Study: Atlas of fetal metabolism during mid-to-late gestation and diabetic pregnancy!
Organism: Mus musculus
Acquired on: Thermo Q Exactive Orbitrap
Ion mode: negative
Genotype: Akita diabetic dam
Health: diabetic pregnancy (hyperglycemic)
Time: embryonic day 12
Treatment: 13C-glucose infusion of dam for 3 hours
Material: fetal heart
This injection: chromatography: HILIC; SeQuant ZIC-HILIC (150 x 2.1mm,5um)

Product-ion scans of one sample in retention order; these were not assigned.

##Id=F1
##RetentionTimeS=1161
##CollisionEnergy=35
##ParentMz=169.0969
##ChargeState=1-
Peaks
169.0968,999 125.0958,161 71.0127,81
142.1224,74 100.0026,58 75.0753,53
//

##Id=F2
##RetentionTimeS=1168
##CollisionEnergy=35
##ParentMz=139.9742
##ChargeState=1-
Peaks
95.9843,999 60.9916,667 72.9682,117
56.9943,74 94.0714,74 74.9924,68
77.0320,60 53.0381,54
//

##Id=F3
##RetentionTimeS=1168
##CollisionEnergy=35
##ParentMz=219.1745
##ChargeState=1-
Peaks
219.1746,999 60.9916,9
//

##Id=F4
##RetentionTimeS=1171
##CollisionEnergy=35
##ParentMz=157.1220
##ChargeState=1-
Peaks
157.1221,999 74.9923,330 90.9699,110
113.0593,76 75.9930,68 60.9916,46
56.9943,28 113.0952,24 72.9677,24
79.9325,21
//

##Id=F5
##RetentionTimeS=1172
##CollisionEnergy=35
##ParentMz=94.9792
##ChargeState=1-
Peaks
76.9686,999 94.9792,736
//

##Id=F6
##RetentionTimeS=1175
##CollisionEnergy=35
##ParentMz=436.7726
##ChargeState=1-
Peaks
236.8603,999 72.9682,45 254.8716,34
//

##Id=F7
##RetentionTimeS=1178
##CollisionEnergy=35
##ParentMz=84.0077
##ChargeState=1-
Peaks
81.0990,999 74.8562,960 79.6163,921
//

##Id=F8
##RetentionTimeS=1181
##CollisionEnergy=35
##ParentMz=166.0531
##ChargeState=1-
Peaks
166.0530,999 79.9559,343 68.9943,166
80.9636,30
//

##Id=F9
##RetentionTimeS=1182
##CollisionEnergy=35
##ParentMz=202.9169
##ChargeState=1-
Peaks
56.9944,999 114.9636,386 59.9840,197
120.9714,108 163.8807,85
//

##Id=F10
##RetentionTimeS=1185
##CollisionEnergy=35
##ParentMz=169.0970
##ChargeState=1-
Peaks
169.0968,999 125.0960,129 142.1222,68
71.0122,59 82.0284,50 78.0556,47
140.0703,44 56.9314,36
//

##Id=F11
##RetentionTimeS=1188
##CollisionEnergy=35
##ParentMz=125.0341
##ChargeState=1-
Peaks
125.0344,999 82.0284,741 59.8901,650
55.4400,635 53.1373,586 56.4000,562
//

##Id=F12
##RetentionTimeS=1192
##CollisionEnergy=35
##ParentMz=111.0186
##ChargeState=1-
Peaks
111.0188,999 89.4437,280 88.3977,260
83.0487,254 66.0723,251 55.8674,189
//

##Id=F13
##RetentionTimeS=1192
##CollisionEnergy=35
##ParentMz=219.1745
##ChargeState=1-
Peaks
219.1745,999 94.9914,5
//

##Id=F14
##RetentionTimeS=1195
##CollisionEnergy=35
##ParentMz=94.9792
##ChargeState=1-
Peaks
76.9685,999 94.9792,793
//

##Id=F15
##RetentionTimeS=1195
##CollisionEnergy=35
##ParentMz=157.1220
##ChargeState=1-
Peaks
157.1220,999 90.9699,654 74.9923,635
75.9930,93 113.0593,51 60.9915,43
57.9034,25 56.9940,24
//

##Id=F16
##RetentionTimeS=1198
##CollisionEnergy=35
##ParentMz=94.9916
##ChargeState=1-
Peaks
94.9915,999 76.9686,569
//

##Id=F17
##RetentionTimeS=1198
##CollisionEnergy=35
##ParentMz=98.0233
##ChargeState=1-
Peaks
98.0233,999 68.9943,72 60.9917,53
//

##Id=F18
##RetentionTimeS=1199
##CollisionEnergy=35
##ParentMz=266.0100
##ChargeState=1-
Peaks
166.0531,999 79.9560,45 175.8066,31
125.9039,31
//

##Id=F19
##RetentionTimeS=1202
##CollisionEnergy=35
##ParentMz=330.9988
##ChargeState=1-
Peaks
130.9911,999 204.9888,328 92.9946,283
270.9823,256 312.8484,216 83.8997,186
//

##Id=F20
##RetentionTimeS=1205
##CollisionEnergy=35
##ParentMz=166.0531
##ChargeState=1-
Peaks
166.0529,999 79.9558,349 68.9943,116
122.9660,39 80.9637,32 140.9768,24
60.9917,12
//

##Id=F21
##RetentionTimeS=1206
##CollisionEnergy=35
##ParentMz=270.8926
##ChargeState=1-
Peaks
270.8906,999 166.0533,461 210.7679,177
86.0674,164 116.9439,160 78.1085,145
61.0387,129
//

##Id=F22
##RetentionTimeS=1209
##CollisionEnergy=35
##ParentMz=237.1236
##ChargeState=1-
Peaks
237.1235,999 166.0531,219 193.1335,158
72.9682,36 59.0124,33 218.9233,28
192.0576,24 82.9250,23 106.1257,23
160.9446,22 88.8999,22 51.9686,18
//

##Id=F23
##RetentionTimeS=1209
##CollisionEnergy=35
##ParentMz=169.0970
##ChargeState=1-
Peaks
169.0969,999 125.0957,64 142.1215,63
71.0123,58 94.9916,52 118.0911,46
85.9286,37 83.0491,33
//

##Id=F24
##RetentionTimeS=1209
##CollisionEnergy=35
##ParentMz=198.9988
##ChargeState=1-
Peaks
128.9954,999 68.9943,256 58.9924,227
146.9862,151 60.9915,102 78.9574,63
154.9586,48
//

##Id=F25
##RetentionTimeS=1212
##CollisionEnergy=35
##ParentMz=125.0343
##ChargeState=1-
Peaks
97.0386,999 102.4889,998 91.9632,989
91.2454,988 96.5075,965 56.5308,841
//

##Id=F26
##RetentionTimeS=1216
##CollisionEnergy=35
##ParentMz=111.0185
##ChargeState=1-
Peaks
111.0185,999 80.9946,250 63.9359,195
52.9109,179
//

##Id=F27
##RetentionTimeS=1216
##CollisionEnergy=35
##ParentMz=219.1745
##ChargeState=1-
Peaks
219.1745,999 78.9576,8 94.9915,7
//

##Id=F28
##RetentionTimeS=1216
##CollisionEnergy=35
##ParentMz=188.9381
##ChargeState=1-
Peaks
188.9380,999 56.9944,560 114.9634,108
59.9838,96 148.9606,88 82.9735,37
162.9583,32
//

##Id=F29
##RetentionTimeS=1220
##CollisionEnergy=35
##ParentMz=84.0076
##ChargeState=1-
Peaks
59.8581,999 76.2118,954 79.5625,893
75.8429,886 65.7240,818 51.5125,753
//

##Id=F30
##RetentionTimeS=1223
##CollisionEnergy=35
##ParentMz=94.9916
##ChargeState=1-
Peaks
94.9915,999 76.9685,437 58.9705,19
//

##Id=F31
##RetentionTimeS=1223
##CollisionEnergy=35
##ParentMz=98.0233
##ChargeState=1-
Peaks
98.0232,999 60.9916,70 68.9942,47
65.9723,31
//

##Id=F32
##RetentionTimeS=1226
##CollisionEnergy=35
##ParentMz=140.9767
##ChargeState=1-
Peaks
74.9923,999 75.9932,83 56.9944,55
122.9663,46 60.9916,42
//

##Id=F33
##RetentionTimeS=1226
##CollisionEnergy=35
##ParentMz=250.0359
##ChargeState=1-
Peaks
166.0530,999 214.9260,36 79.9559,32
//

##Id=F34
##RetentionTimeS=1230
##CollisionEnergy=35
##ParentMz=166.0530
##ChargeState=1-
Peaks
166.0529,999 79.9558,377 68.9942,111
122.9661,46 80.9636,39 140.9765,31
60.9916,19
//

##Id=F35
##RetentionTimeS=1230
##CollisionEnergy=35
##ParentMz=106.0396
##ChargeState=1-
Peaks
106.0395,999 103.9186,233 65.0131,169
56.9777,100
//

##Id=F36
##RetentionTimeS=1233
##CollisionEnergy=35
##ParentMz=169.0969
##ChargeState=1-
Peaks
169.0970,999 125.0957,121 71.0125,79
94.9917,62 152.1068,58 105.0842,50
84.0019,39 119.9756,38 78.0698,38
87.9628,38
//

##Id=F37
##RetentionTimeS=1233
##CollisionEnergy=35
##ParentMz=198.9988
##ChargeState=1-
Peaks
128.9954,999 68.9943,282 58.9924,225
146.9862,118 78.9577,94 154.9586,80
//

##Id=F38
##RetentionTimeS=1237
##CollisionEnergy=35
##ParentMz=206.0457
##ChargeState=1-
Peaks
166.0530,999 74.9924,76 188.9380,68
79.9559,63 56.9944,61
//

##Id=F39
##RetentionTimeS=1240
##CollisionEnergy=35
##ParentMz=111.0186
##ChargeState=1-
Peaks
111.0185,999 91.2433,305 56.3903,207
//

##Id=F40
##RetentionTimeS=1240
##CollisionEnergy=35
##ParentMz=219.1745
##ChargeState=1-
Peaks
219.1746,999 94.9915,8 78.9575,7
//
